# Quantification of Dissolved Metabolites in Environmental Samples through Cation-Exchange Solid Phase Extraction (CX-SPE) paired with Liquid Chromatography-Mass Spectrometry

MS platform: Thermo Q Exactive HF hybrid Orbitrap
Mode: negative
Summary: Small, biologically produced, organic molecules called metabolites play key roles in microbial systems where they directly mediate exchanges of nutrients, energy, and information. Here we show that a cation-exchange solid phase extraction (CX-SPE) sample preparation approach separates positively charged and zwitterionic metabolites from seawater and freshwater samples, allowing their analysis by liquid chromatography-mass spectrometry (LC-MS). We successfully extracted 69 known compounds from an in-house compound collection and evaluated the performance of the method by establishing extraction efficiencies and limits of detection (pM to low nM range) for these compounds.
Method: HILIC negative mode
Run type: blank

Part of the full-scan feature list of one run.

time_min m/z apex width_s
15.72 118.040 3.9e5 66
15.87 91.029 7.8e5 23
15.87 122.035 4.0e5 31
16.03 61.987 1.4e6 46
16.13 61.987 1.2e6 6
16.13 61.001 3.8e5 60
16.29 116.927 2.2e6 30
16.31 194.905 1.2e6 25
16.31 135.944 7.4e5 73
16.44 96.976 3.9e5 17
16.49 61.987 1.3e6 66
16.52 122.035 3.9e5 16
16.61 95.979 5.4e5 72
16.80 96.976 3.4e5 5
16.89 183.988 6.3e5 17
16.90 91.029 1.0e6 62
16.90 131.035 6.2e5 13
16.90 122.035 5.5e5 13
16.90 110.035 3.3e5 27
16.92 120.056 5.4e5 71
16.92 92.024 5.3e5 36
16.92 134.035 4.7e5 110
16.97 96.976 3.7e5 9
17.02 80.964 5.1e5 69
17.15 122.035 4.5e5 48
17.23 61.001 3.8e5 33
17.23 96.976 3.3e5 14
17.36 61.987 1.2e6 15
17.48 80.964 4.9e5 15
17.51 120.056 4.2e5 24
17.51 90.009 3.2e5 12
17.72 96.976 3.2e5 18
17.80 61.987 1.2e6 18
17.82 80.964 5.9e5 91
17.84 95.979 4.9e5 15
17.98 61.987 1.2e6 12
17.98 257.968 3.9e5 24
18.02 122.035 3.9e5 4
18.07 96.976 3.2e5 5
18.10 136.051 5.7e5 84
